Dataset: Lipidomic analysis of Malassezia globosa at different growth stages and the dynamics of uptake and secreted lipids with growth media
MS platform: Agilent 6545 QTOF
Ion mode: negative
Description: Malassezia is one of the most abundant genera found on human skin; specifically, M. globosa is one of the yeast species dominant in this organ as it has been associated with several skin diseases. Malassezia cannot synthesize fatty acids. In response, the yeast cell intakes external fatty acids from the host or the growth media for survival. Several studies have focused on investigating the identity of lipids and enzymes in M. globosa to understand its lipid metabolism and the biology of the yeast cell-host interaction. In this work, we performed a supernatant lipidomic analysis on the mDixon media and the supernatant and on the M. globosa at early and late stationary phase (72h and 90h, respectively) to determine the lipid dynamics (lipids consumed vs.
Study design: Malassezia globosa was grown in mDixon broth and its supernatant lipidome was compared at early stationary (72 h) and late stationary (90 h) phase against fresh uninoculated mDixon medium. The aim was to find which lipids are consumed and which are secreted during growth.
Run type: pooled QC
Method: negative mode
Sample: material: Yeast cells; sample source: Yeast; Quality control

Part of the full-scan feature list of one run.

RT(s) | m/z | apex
71 | 841.549 | 1.9e3
71 | 901.606 | 1.8e3
71 | 447.296 | 1.8e3
71 | 525.289 | 1.7e3
71 | 520.366 | 1.4e3
71 | 478.287 | 1.1e3
71 | 871.591 | 1.6e3
71 | 480.287 | 1.2e3
71 | 507.279 | 1.2e3
72 | 503.264 | 1.5e3
72 | 524.292 | 1.3e3
72 | 331.250 | 1.2e3
72 | 125.900 | 1.9e3
72 | 211.134 | 1.5e3
72 | 172.830 | 1.2e3
72 | 168.836 | 1.1e3
72 | 223.135 | 1.9e3
72 | 170.833 | 1.8e3
72 | 116.025 | 1.3e3
72 | 239.060 | 1.3e3
72 | 467.303 | 1.2e3
72 | 119.025 | 1.1e3
73 | 158.012 | 2.7e3
73 | 109.041 | 1.5e3
73 | 480.298 | 1.4e3
73 | 561.284 | 1.1e3
73 | 617.320 | 1.0e3
73 | 802.496 | 3.1e3
73 | 479.266 | 2.0e3
73 | 788.479 | 2.0e3
73 | 287.224 | 1.8e3
73 | 616.317 | 1.6e3
73 | 520.308 | 1.5e3
73 | 975.594 | 1.4e3
73 | 939.633 | 1.3e3
73 | 742.457 | 1.2e3
73 | 130.996 | 1.0e3
73 | 205.014 | 2.5e3
73 | 942.633 | 2.4e3
73 | 592.306 | 1.8e3
73 | 564.317 | 1.7e3
73 | 204.017 | 1.7e3
73 | 337.206 | 1.5e3
73 | 259.193 | 1.5e3
73 | 223.030 | 1.5e3
73 | 177.017 | 1.2e3
73 | 535.348 | 1.1e3
74 | 497.294 | 2.9e3
74 | 133.009 | 2.3e3
74 | 906.572 | 2.2e3
74 | 130.017 | 2.2e3
74 | 534.345 | 1.9e3
74 | 132.013 | 1.7e3
74 | 431.301 | 1.5e3
74 | 297.154 | 1.3e3
74 | 325.203 | 1.1e3
74 | 397.227 | 1.0e3
74 | 838.584 | 3.3e3
74 | 290.140 | 3.3e3
74 | 479.284 | 3.2e3
74 | 265.149 | 2.7e3
74 | 545.290 | 2.5e3
74 | 856.596 | 2.1e3
74 | 523.289 | 2.0e3
74 | 1262.807 | 1.9e3
74 | 496.297 | 1.5e3
74 | 883.558 | 1.3e3
74 | 813.554 | 1.3e3
74 | 853.525 | 2.0e3
74 | 421.228 | 1.8e3
74 | 566.287 | 1.7e3
74 | 547.297 | 1.6e3
75 | 747.489 | 3.1e3
75 | 595.293 | 2.0e3
75 | 312.173 | 1.5e3
75 | 809.431 | 1.4e3
75 | 571.292 | 1.4e3
75 | 810.190 | 1.2e3
75 | 496.216 | 1.1e3
75 | 404.476 | 1.0e3
75 | 505.252 | 3.1e3
75 | 809.382 | 1.7e3
75 | 548.296 | 1.1e3
75 | 809.598 | 1.1e3
75 | 810.482 | 1.1e3
75 | 492.297 | 3.1e3
75 | 858.580 | 2.9e3
75 | 1261.804 | 2.4e3
75 | 877.491 | 1.8e3
75 | 809.267 | 1.8e3
75 | 1230.847 | 1.3e3
75 | 404.374 | 1.3e3
75 | 810.346 | 1.2e3
75 | 404.525 | 1.1e3
76 | 823.556 | 2.0e3
76 | 404.319 | 1.7e3
76 | 236.106 | 1.2e3
76 | 521.292 | 2.0e3
76 | 495.296 | 1.7e3
76 | 487.266 | 1.5e3
76 | 548.209 | 1.3e3
76 | 866.576 | 1.3e3
76 | 507.205 | 1.1e3
76 | 404.451 | 1.1e3
76 | 537.292 | 3.2e3
76 | 898.606 | 2.7e3
76 | 139.007 | 2.6e3
76 | 411.293 | 1.8e3
76 | 326.189 | 1.8e3
76 | 594.299 | 1.6e3
76 | 568.295 | 1.4e3
76 | 569.294 | 1.3e3
76 | 549.290 | 1.2e3
76 | 353.202 | 1.2e3
77 | 567.284 | 2.8e3
77 | 939.634 | 2.0e3
77 | 494.300 | 1.4e3
77 | 453.231 | 1.2e3
77 | 493.279 | 1.2e3
77 | 1330.824 | 1.2e3
77 | 561.316 | 1.1e3
77 | 922.545 | 1.1e3
77 | 1318.875 | 2.8e3
77 | 313.239 | 2.5e3
77 | 981.606 | 2.1e3
77 | 928.600 | 2.0e3
77 | 770.490 | 1.8e3
77 | 309.174 | 1.8e3
77 | 942.633 | 1.1e3
77 | 910.587 | 3.2e3
77 | 564.317 | 2.8e3
77 | 205.014 | 2.4e3
77 | 574.272 | 2.3e3
77 | 576.228 | 2.0e3
77 | 967.629 | 1.9e3
77 | 563.319 | 1.3e3
77 | 588.327 | 1.3e3
77 | 104.997 | 1.1e3
78 | 589.318 | 2.7e3
78 | 133.009 | 2.7e3
78 | 131.014 | 2.6e3
78 | 452.291 | 2.6e3
78 | 907.603 | 2.2e3
78 | 450.292 | 2.1e3
78 | 475.269 | 2.0e3
78 | 204.017 | 1.8e3
78 | 566.300 | 1.8e3
78 | 892.577 | 1.7e3
78 | 906.573 | 3.2e3
78 | 616.318 | 3.0e3
78 | 522.305 | 2.9e3
78 | 562.302 | 2.2e3
78 | 519.314 | 1.4e3
78 | 774.463 | 1.3e3
78 | 130.996 | 1.1e3
78 | 742.459 | 1.8e3
78 | 381.232 | 1.2e3
78 | 786.485 | 1.0e3
79 | 132.013 | 2.1e3
79 | 405.267 | 3.2e3
79 | 561.392 | 1.3e3
79 | 311.223 | 2.1e3
79 | 157.016 | 1.8e3
80 | 287.223 | 1.2e3
80 | 107.025 | 1.4e3
80 | 337.239 | 1.4e3
81 | 170.833 | 1.5e3
81 | 447.313 | 1.7e3
82 | 477.342 | 1.2e3
82 | 553.315 | 1.0e3
82 | 389.271 | 3.3e3
82 | 519.331 | 2.0e3
82 | 251.129 | 1.4e3
82 | 923.640 | 3.1e3
82 | 840.601 | 2.7e3
82 | 909.623 | 2.3e3
82 | 475.324 | 2.1e3
82 | 772.522 | 1.8e3
82 | 109.041 | 1.8e3
82 | 545.329 | 1.1e3
82 | 698.468 | 1.1e3
82 | 517.326 | 1.0e3
83 | 887.615 | 2.7e3
83 | 758.505 | 2.5e3
83 | 213.150 | 1.7e3
83 | 530.210 | 1.5e3
83 | 500.300 | 1.3e3
83 | 395.245 | 1.1e3
83 | 239.129 | 2.8e3
83 | 873.620 | 1.2e3
83 | 549.321 | 1.2e3
83 | 532.209 | 1.1e3
83 | 390.275 | 1.1e3
83 | 744.491 | 2.1e3
83 | 354.230 | 1.5e3
83 | 433.260 | 1.4e3
83 | 433.280 | 1.2e3
83 | 532.239 | 1.1e3
84 | 195.139 | 2.1e3
84 | 572.328 | 1.8e3
